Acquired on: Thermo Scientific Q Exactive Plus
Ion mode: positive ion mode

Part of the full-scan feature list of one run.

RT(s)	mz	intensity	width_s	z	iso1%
77	196.097	6.3e5	3	-	-
77	375.224	6.3e5	4	-	-
77	131.070	6.2e5	218	-	-
77	212.103	6.0e5	5	-	-
77	138.055	5.8e5	3	-	-
77	243.134	5.5e5	4	-	-
77	98.060	5.4e5	4	-	-
77	302.124	5.3e5	5	-	-
77	103.039	5.0e5	5	-	-
77	202.107	4.8e5	3	-	-
77	332.134	4.7e5	3	-	-
77	232.082	4.7e5	5	-	-
78	182.045	1.4e6	4	-	-
79	190.071	2.7e6	4	-	-
80	371.145	1.2e6	4	-	-
80	168.015	9.8e5	4	-	-
80	146.129	9.7e5	4	-	-
80	107.599	9.3e5	4	-	-
80	385.160	5.8e5	5	-	-
81	260.197	4.2e6	4	1	13
81	257.150	1.4e6	4	-	-
81	183.078	8.5e5	3	-	-
82	95.049	3.4e6	5	1	6
82	363.155	2.4e6	3	1	21
82	268.104	1.7e6	5	-	-
82	103.054	1.1e6	18	-	-
82	107.049	9.6e5	6	-	-
82	137.060	6.0e5	5	-	-
82	506.187	5.5e5	6	1	25
82	118.065	4.9e5	5	-	-
82	332.135	6.8e5	4	-	-
82	240.181	6.1e5	9	-	-
83	272.124	8.1e5	5	-	-
83	254.160	5.1e5	11	-	-
83	264.090	4.9e5	5	-	-
84	142.123	1.8e6	5	-	-
84	306.166	5.9e5	5	-	-
85	114.091	3.2e6	20	-	-
85	497.197	2.8e6	5	1	23
85	256.093	5.4e5	5	-	-
85	232.129	3.1e6	5	1	11
85	318.166	5.6e5	7	-	-
85	320.181	5.6e5	5	-	-
86	226.119	1.9e6	5	1	13
86	288.203	1.1e6	5	-	-
86	228.134	6.3e5	5	-	-
86	348.176	6.0e5	6	-	-
87	159.029	2.1e6	5	-	-
87	141.018	9.6e5	6	-	-
87	290.171	7.3e5	5	-	-
87	475.192	7.2e5	7	1	22
87	286.140	5.7e5	9	-	-
87	252.109	4.9e5	5	-	-
87	194.066	4.7e5	5	-	-
88	114.091	3.2e6	5	-	-
88	375.176	2.2e6	6	1	13
88	132.090	7.9e5	12	-	-
88	132.111	7.8e5	8	-	-
88	138.055	7.6e5	5	-	-
88	332.074	6.9e5	5	-	-
88	482.234	6.5e5	4	-	-
88	226.155	6.2e5	5	-	-
88	158.118	6.0e5	6	-	-
88	94.065	4.8e5	6	-	-
88	425.213	3.7e6	4	1	18
88	284.099	2.7e6	5	1	11
88	132.095	1.8e6	8	-	-
88	260.197	1.6e6	5	-	-
88	240.087	1.6e6	9	1	12
88	132.094	1.0e6	8	-	-
88	340.197	1.0e6	12	1	20
88	132.151	9.2e5	4	-	-
88	262.129	7.7e5	5	-	-
88	213.980	6.5e5	8	-	-
88	316.100	6.3e5	4	-	-
88	115.075	5.8e5	7	-	-
88	431.202	5.5e5	4	-	-
89	263.197	5.6e5	4	-	-
89	334.160	5.0e5	7	-	-
90	269.088	1.8e6	5	1	10
90	191.103	7.9e5	5	-	-
90	132.053	7.1e5	6	-	-
91	138.091	1.6e6	5	-	-
91	129.102	1.4e6	5	-	-
91	285.108	7.9e5	5	-	-
93	233.113	2.5e6	6	1	10
93	151.061	2.1e6	7	1	6
93	98.512	2.0e6	19	-	-
95	294.155	1.0e6	15	1	15
95	176.038	8.6e5	9	-	-
95	157.097	6.3e5	9	-	-
95	260.160	9.7e5	7	-	-
95	132.113	7.6e5	8	-	-
96	264.144	1.9e6	9	1	11
96	255.134	1.3e6	6	1	14
96	230.114	1.1e6	6	-	-
96	402.176	7.7e5	8	1	20
96	230.102	7.1e5	13	1	16
96	288.203	7.0e5	6	-	-
96	142.086	5.2e5	9	-	-
97	207.080	1.2e6	6	-	-
97	315.119	6.4e5	5	-	-
97	263.196	5.2e5	4	-	-
98	261.145	4.2e6	7	1	13
98	160.097	2.5e6	8	1	6
98	220.118	2.5e6	37	1	11
98	198.076	5.0e5	9	-	-
98	242.113	4.6e5	9	-	-
98	268.104	9.4e5	6	-	-
99	152.057	1.8e6	6	-	-
99	153.066	9.7e5	7	-	-
99	216.087	5.4e5	7	-	-
101	244.202	6.1e5	7	-	-
102	114.091	3.6e6	13	-	-
102	188.092	7.4e5	9	1	11
102	253.093	5.7e5	9	-	-
103	88.076	3.6e6	27	-	-
103	182.067	2.4e6	7	1	6
103	146.081	7.3e5	10	1	7
105	215.139	1.1e6	8	1	11
105	184.061	1.1e6	8	1	8
105	140.034	4.8e5	6	-	-
106	240.181	6.3e5	20	1	11
106	190.108	5.3e5	5	-	-
107	152.107	8.2e5	6	1	10
108	276.156	5.4e5	7	1	13
109	186.076	8.1e5	8	1	9
110	196.154	3.5e6	7	1	8
110	168.123	1.3e6	7	1	7
111	89.060	5.5e5	23	-	-
111	182.103	5.0e5	6	-	-
112	210.134	8.6e5	8	1	6
112	273.097	4.9e5	8	1	11
113	299.124	6.7e5	8	1	15
114	434.189	1.2e6	6	1	19
114	167.057	6.5e5	8	-	-
115	153.041	4.0e6	8	1	4
118	213.087	4.8e5	12	-	-
120	164.093	5.6e5	8	-	-
120	259.202	6.7e5	8	1	15
121	114.091	4.0e6	18	-	-
121	98.512	2.4e6	27	-	-
124	204.087	7.8e5	8	1	8
125	89.079	2.7e6	14	1	5
127	239.103	1.5e6	7	1	13
128	144.048	6.2e5	7	-	-
133	101.060	1.4e6	11	1	5
134	115.039	1.2e6	9	1	5
134	87.044	1.1e6	10	-	-
134	190.107	1.1e6	8	1	8
138	271.081	2.1e6	11	1	13
139	100.076	3.9e6	4	-	-
139	219.087	8.2e5	10	1	10
139	100.112	5.9e5	625	-	-
139	476.234	5.9e5	28	1	19
141	173.129	4.1e6	9	1	7
141	273.181	5.6e5	9	1	13
142	247.129	1.5e6	8	1	11
146	167.057	1.9e6	10	1	7
146	318.202	7.2e5	8	1	17
147	311.124	5.5e5	7	1	14
147	120.077	4.7e5	4	-	-
149	279.101	8.2e5	8	1	12
152	120.076	5.4e5	5	-	-
153	120.077	6.8e5	8	-	-
154	98.512	2.6e6	37	-	-
154	127.050	2.3e6	9	-	-
154	166.078	1.3e6	14	-	-
157	91.054	1.2e6	11	-	-
157	481.189	6.0e5	23	1	26
157	168.029	4.7e5	9	-	-
157	118.086	3.8e6	36	-	-
157	127.050	3.1e6	5	1	5
157	624.286	8.9e5	18	-	-
157	216.143	6.7e5	33	-	-
159	288.192	9.3e5	8	1	15
161	166.096	1.1e6	8	-	-
161	166.076	6.1e5	13	-	-
161	174.128	5.2e5	645	-	-
161	149.060	2.7e6	9	1	12
161	107.049	2.6e6	11	1	7
161	93.070	6.8e5	10	-	-
162	91.054	1.6e6	7	1	9
162	167.084	1.4e6	9	-	-
162	331.165	1.2e6	6	1	27
162	187.126	9.0e5	784	-	-
163	318.166	7.7e5	13	1	18
163	436.160	7.0e5	10	1	22
163	118.065	6.0e5	9	-	-
163	99.512	4.8e5	190	-	-
164	98.512	2.6e6	62	-	-
164	120.077	1.2e6	12	1	4
164	158.962	1.1e6	207	-	-
164	139.982	5.5e5	208	-	-
170	254.160	1.6e6	11	1	11
170	191.091	9.8e5	12	1	8
177	246.145	2.1e6	8	1	10
178	260.161	2.6e6	8	1	11
180	307.081	7.5e5	8	1	16
181	154.050	7.4e5	8	1	6
